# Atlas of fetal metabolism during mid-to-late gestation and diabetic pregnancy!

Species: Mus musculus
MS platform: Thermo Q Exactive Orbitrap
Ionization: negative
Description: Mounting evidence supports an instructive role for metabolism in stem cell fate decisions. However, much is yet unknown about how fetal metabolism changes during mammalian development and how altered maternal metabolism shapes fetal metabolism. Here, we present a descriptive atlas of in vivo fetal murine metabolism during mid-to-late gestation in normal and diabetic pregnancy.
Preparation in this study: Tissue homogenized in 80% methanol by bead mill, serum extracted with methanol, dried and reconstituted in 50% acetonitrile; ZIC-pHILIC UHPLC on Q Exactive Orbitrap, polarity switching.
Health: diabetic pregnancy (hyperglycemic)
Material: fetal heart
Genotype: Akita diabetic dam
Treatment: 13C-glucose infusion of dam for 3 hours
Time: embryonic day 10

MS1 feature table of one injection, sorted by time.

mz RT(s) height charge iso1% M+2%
654.7101 977 5.1e4 - - -
218.9135 977 4.9e4 - - -
180.9877 977 4.8e4 - - -
692.6651 977 4.2e4 - - -
744.7003 977 3.6e4 - - -
100.9578 981 2.2e5 - - -
116.9718 981 2.1e5 - - -
116.9250 981 1.3e5 - - -
358.7991 981 1.3e5 - - -
116.9540 981 1.2e5 - - -
138.8973 981 1.1e5 - - -
204.8357 981 9.8e4 - - -
442.7815 981 9.7e4 - - -
182.8984 981 9.2e4 - - -
141.9726 981 8.5e4 - - -
336.8174 981 7.1e4 - - -
182.8654 981 5.9e4 - - -
254.8716 981 5.6e4 - - -
490.7798 981 5.6e4 - - -
160.9708 981 5.5e4 - - -
607.7357 981 5.2e4 - - -
177.9306 981 4.9e4 - - -
100.9635 981 4.4e4 - - -
649.7262 981 3.5e4 - - -
184.8939 981 3.1e4 - - -
146.9852 984 2.0e5 - - -
116.9443 984 1.7e5 - - -
182.9364 984 1.5e5 - - -
138.9227 984 1.3e5 - - -
204.8817 984 1.2e5 - - -
182.9551 984 1.1e5 - - -
212.9575 984 1.1e5 - - -
138.9613 984 7.2e4 - - -
182.9042 984 5.6e4 - - -
116.9670 984 4.5e4 - - -
160.9261 984 4.4e4 - - -
116.9498 984 3.6e4 - - -
200.9091 984 2.7e4 - - -
100.9968 987 1.9e5 - - -
106.9926 987 1.1e5 - - -
204.9424 987 7.4e4 - - -
125.0031 987 6.7e4 - - -
140.9646 987 6.4e4 - - -
188.9645 987 5.4e4 - - -
72.9618 987 5.2e4 - - -
627.7319 987 4.6e4 - - -
116.9756 987 4.1e4 - - -
721.6866 987 3.0e4 - - -
100.9963 991 8.3e4 - - -
182.9933 991 5.9e4 - - -
599.7487 991 5.3e4 - - -
686.7350 991 2.8e4 - - -
94.9918 995 3.2e5 - - -
182.9561 995 1.0e5 - - -
399.8296 998 3.4e4 - - -
710.6968 998 1.9e4 - - -
429.8086 1002 2.2e4 - - -
387.8207 1002 2.2e4 - - -
185.0269 1002 1.9e4 - - -
548.7466 1005 1.1e5 - - -
814.6048 1005 3.6e4 - - -
612.7174 1005 2.7e4 - - -
626.6944 1005 2.4e4 - - -
936.5427 1005 2.3e4 - - -
103.9978 1005 2.3e4 - - -
470.8128 1005 1.7e4 - - -
464.7633 1008 2.3e5 - - -
586.7016 1008 6.1e4 - - -
670.6839 1008 4.1e4 - - -
182.9818 1008 3.6e4 - - -
506.7525 1008 3.5e4 - - -
456.7766 1008 3.3e4 - - -
526.7635 1008 3.1e4 - - -
708.6403 1008 3.0e4 - - -
830.5783 1008 2.9e4 - - -
686.6567 1008 2.9e4 - - -
550.7445 1008 2.9e4 - - -
648.7026 1008 2.6e4 - - -
588.6998 1008 2.5e4 - - -
116.9457 1008 2.3e4 - - -
445.7816 1008 1.8e4 - - -
792.6192 1008 1.8e4 - - -
320.8433 1012 2.3e5 - - -
398.7917 1012 1.4e5 - - -
480.7373 1012 1.1e5 - - -
420.8001 1012 9.0e4 - - -
442.7824 1012 8.3e4 - - -
564.7206 1012 7.3e4 - - -
466.7613 1012 6.6e4 - - -
482.7355 1012 4.5e4 - - -
414.7657 1012 4.5e4 - - -
360.7973 1012 4.4e4 - - -
400.7898 1012 3.7e4 - - -
496.7115 1012 3.4e4 - - -
602.6752 1012 3.3e4 - - -
580.6941 1012 3.0e4 - - -
566.7180 1012 2.7e4 - - -
382.8434 1012 2.6e4 - - -
444.7806 1012 2.5e4 - - -
422.7977 1012 2.4e4 - - -
